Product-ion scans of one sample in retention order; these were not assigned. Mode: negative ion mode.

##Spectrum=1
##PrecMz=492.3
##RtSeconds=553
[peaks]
- 433.3	100%

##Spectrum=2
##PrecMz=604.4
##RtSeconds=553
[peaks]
- 604.5	64%
- 604.4	100%
- 602.4	11%
- 126.9	55%
- 124.9	14%

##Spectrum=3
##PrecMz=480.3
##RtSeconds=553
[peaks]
- 479.3	100%

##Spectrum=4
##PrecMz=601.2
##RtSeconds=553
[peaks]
- 601.4	10%
- 270.2	28%
- 269.3	35%
- 126.9	74%
- 126.9	58%
- 124.9	100%

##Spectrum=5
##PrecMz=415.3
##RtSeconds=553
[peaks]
- 369.3	100%

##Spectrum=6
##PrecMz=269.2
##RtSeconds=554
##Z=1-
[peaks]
- 269.2	100%

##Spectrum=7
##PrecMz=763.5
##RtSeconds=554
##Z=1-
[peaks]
- 763.5	100%
- 529.3	8%
- 301.2	4%
- 161.1	5%
- 126.9	3%

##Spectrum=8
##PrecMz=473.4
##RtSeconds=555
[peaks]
- 473.4	100%
- 457.4	32%

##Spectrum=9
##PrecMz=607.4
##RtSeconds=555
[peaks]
- 607.4	100%
- 605.4	48%
- 349.2	86%
- 257.2	78%

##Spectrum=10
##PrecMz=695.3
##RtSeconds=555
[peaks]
- 695.3	100%
- 113.0	20%

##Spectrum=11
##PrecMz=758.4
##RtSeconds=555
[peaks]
- 758.3	45%
- 630.4	26%
- 282.2	45%
- 281.2	100%

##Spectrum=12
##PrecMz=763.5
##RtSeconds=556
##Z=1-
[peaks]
- 763.5	100%
- 763.4	1%
- 529.3	3%
- 332.2	1%
- 331.3	1%
- 251.2	2%
- 225.0	2%
- 126.9	4%

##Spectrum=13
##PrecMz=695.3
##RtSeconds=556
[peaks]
- 695.3	100%
- 363.2	62%

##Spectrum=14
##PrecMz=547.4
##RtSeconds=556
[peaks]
- 547.4	100%
- 334.2	20%
- 334.2	33%
- 333.2	66%
- 319.2	31%
- 319.2	23%
- 227.2	58%
- 213.2	30%
- 172.8	28%
- 111.0	18%

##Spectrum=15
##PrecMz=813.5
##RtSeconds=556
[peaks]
- 813.5	100%
- 256.2	12%
- 255.2	67%
- 126.9	11%

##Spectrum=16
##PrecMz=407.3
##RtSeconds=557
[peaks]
- 407.3	82%
- 390.3	84%
- 389.3	100%

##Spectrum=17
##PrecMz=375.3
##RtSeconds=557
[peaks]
- 281.2	100%

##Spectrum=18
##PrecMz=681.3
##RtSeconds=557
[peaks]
- 681.3	2%
- 434.2	3%
- 126.9	100%

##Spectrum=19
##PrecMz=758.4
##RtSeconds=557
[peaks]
- 758.4	58%
- 631.4	22%
- 630.5	22%
- 630.4	32%
- 283.3	16%
- 282.2	39%
- 281.2	100%

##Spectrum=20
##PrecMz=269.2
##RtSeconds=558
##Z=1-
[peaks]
- 269.2	100%

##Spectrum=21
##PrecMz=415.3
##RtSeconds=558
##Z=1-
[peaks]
- 281.2	100%

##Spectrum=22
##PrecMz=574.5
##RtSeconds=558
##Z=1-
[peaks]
- 574.5	100%
- 572.4	6%
- 488.4	2%
- 376.1	3%
- 349.2	5%
- 335.2	2%
- 269.3	7%
- 257.2	6%
- 243.2	16%

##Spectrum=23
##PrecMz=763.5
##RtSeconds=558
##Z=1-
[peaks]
- 763.5	100%
- 529.3	3%
- 329.3	2%
- 161.1	3%
- 126.9	3%
- 121.0	2%

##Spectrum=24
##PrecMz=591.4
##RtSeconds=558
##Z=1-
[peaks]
- 591.4	79%
- 589.4	11%
- 533.4	6%
- 350.2	15%
- 349.2	50%
- 337.2	11%
- 334.2	14%
- 333.2	37%
- 321.2	7%
- 258.2	23%
- 257.2	100%
- 256.2	7%
- 255.2	19%
- 243.2	5%
- 242.2	5%
- 241.2	19%
- 199.2	5%
- 146.2	5%
- 137.0	8%
- 126.9	7%

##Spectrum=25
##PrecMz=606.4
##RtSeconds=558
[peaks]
- 606.4	100%
- 604.5	12%
- 209.2	11%
- 126.9	21%

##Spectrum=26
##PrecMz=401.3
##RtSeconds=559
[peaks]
- 401.3	100%

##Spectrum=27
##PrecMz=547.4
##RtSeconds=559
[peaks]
- 547.4	100%
- 467.2	36%
- 333.2	76%
- 319.2	64%
- 293.1	32%
- 229.2	43%
- 227.2	59%
- 213.2	81%

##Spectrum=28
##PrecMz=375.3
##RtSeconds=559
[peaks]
- 281.2	100%

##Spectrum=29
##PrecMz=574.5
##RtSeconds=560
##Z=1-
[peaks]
- 574.5	100%
- 572.4	2%
- 572.4	5%
- 333.2	3%
- 243.2	14%
- 241.2	2%
- 229.2	2%
- 126.9	3%

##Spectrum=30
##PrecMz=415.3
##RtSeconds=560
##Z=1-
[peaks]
- 281.3	100%

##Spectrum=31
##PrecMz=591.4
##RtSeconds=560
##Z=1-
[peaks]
- 591.4	75%
- 589.7	7%
- 589.4	6%
- 589.4	37%
- 533.4	6%
- 351.2	7%
- 350.2	18%
- 349.3	7%
- 349.2	50%
- 337.2	9%
- 333.2	62%
- 331.2	6%
- 321.2	6%
- 258.2	10%
- 257.2	100%
- 256.2	6%
- 255.2	32%
- 243.2	6%
- 241.2	17%
- 239.2	15%
- 161.1	6%
- 161.1	7%
- 126.9	8%
- 114.9	5%
- 100.9	6%

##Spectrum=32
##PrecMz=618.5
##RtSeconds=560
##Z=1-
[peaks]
- 618.5	100%
- 618.4	31%
- 616.5	7%
- 602.5	9%
- 601.5	7%
- 532.4	8%
- 531.4	17%
- 364.2	8%
- 363.2	15%
- 350.2	6%
- 290.7	6%
- 141.9	9%
- 126.9	11%

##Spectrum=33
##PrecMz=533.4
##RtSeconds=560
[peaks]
- 533.4	29%
- 533.4	8%
- 475.4	7%
- 474.4	10%
- 473.4	56%
- 345.7	4%
- 320.2	3%
- 319.2	19%
- 227.2	3%
- 214.2	16%
- 213.2	100%
- 199.2	5%
- 126.9	6%
- 119.9	2%

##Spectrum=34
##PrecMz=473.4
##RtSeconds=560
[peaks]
- 473.4	100%
- 219.1	19%

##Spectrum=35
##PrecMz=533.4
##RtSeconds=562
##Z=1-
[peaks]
- 533.4	29%
- 533.3	5%
- 475.4	5%
- 474.4	17%
- 473.4	57%
- 319.2	23%
- 313.7	3%
- 214.2	18%
- 213.2	100%
- 199.2	5%
- 191.2	3%
- 126.9	14%

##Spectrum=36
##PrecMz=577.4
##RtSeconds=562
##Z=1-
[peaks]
- 577.4	88%
- 575.5	21%
- 533.3	3%
- 350.2	3%
- 349.2	28%
- 347.2	5%
- 335.2	5%
- 333.2	16%
- 331.2	3%
- 319.2	4%
- 269.3	3%
- 258.2	3%
- 257.2	37%
- 244.2	32%
- 243.2	100%
- 241.2	5%
- 230.2	4%
- 229.2	19%
- 227.2	19%
- 226.0	4%
- 197.2	4%
- 137.0	3%
- 126.9	6%

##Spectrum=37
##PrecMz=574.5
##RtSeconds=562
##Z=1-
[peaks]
- 574.5	100%
- 557.4	5%
- 510.3	7%
- 365.2	6%
- 349.2	6%
- 345.2	5%
- 269.2	8%
- 257.2	12%
- 243.2	9%
- 126.9	9%

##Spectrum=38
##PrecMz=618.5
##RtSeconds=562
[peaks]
- 618.5	40%
- 618.4	100%
- 603.5	8%
- 601.5	19%
- 531.4	15%
- 363.2	41%

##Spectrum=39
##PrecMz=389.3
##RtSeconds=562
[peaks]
- 329.3	100%

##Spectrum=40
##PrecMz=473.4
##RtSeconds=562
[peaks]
- 473.4	100%

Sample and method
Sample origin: Asparagopsis taxiformis
MS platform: Bruker timsTOF
This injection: time: Fall; sampling year: 2021; material: gametophyte thalli; chromatography: Reversed phase; Phenomenex Kinetex C18 (50 x 2.1mm,1.7um); site: Rosh Hanikra
Title: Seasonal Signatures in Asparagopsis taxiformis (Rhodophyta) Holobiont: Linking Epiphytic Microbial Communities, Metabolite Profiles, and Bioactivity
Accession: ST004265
